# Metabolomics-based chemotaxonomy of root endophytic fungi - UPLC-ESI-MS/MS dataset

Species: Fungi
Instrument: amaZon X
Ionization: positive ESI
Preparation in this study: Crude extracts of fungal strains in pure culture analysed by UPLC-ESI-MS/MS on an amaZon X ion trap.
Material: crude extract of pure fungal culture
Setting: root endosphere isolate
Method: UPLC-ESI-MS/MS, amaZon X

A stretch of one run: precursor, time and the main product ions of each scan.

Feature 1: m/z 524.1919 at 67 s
331.001	20
332.037	5
348.968	9
350.015	6
460.835	5
476.983	4
480.035	5
487.872	5
488.068	5
506.056	100
507.092	36
508.112	5

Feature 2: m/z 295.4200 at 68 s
179.118	36
188.209	26
197.116	27
211.042	41
235.959	26
239.129	54
246.773	25
253.197	43
259.169	32
260.026	46
261.242	31
266.991	25
276.867	32
277.190	100
277.839	28
278.113	24
279.182	31
293.852	32

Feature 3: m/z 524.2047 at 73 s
232.100	6
331.008	22
332.053	16
349.051	17
350.131	7
401.996	7
462.057	12
463.027	9
466.095	6
476.987	9
480.110	11
488.082	17
495.803	6
501.053	6
505.166	6
506.058	100
507.046	16
508.082	13

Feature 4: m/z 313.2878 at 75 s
107.108	26
109.114	22
136.980	22
139.022	29
173.084	22
211.107	27
227.166	25
228.165	33
252.084	23
257.275	87
267.146	100
277.220	26
284.991	40
293.955	26
295.184	88
296.028	27
296.961	31
298.969	39

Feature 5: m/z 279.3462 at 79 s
108.116	17
163.087	36
195.959	20
200.903	22
201.070	17
217.164	18
219.005	100
219.986	31
223.033	39
234.987	68
235.960	33
237.053	16
243.082	85
245.142	28
252.053	16
259.898	29
261.321	35
262.320	38

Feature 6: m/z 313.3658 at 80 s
169.116	28
197.036	33
201.153	33
203.033	27
211.044	29
225.139	40
227.151	90
239.118	100
255.012	45
257.207	40
267.187	71
268.155	67
270.334	26
273.012	28
277.131	60
294.906	90
295.171	77
295.931	47

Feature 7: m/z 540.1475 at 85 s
344.919	21
345.947	46
347.091	37
350.740	21
365.947	25
462.089	29
479.967	55
493.837	19
494.602	19
504.021	41
504.433	22
505.083	24
505.980	36
513.802	23
515.139	18
522.110	100
522.763	20
523.864	18

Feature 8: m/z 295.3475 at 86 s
108.086	32
149.018	32
159.091	40
211.158	38
221.903	48
223.198	46
224.088	32
225.162	28
234.931	47
237.865	49
239.170	100
247.938	35
249.897	38
253.190	46
258.068	33
259.190	33
276.868	39
277.117	67

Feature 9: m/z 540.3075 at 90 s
305.981	41
320.084	36
335.990	29
346.668	28
348.081	70
364.072	30
366.092	42
381.982	74
385.053	24
392.294	38
442.054	33
480.054	26
493.653	25
494.020	25
494.975	25
504.086	100
522.046	69
538.003	25

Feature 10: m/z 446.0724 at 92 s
192.991	47
342.071	46
366.243	48
367.021	53
371.227	52
383.742	74
383.996	49
396.903	83
398.898	100
399.987	48
400.357	54
401.042	57
412.330	53
416.982	53
420.501	56
424.706	78
428.970	48
430.987	69

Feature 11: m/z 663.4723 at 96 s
482.161	5
488.928	6
495.183	22
496.299	6
551.253	68
552.235	29
587.097	6
588.893	6
607.304	100
608.253	41
608.407	7
615.917	6
617.047	7
637.971	7
641.211	9
644.081	7
649.621	6
650.272	8

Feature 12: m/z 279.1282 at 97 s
122.164	43
123.086	35
177.116	28
183.959	24
201.010	43
219.020	79
219.195	24
219.976	54
233.086	32
235.071	100
243.100	55
257.918	32
258.983	39
259.871	45
260.042	28
260.928	58
263.866	41
276.174	29
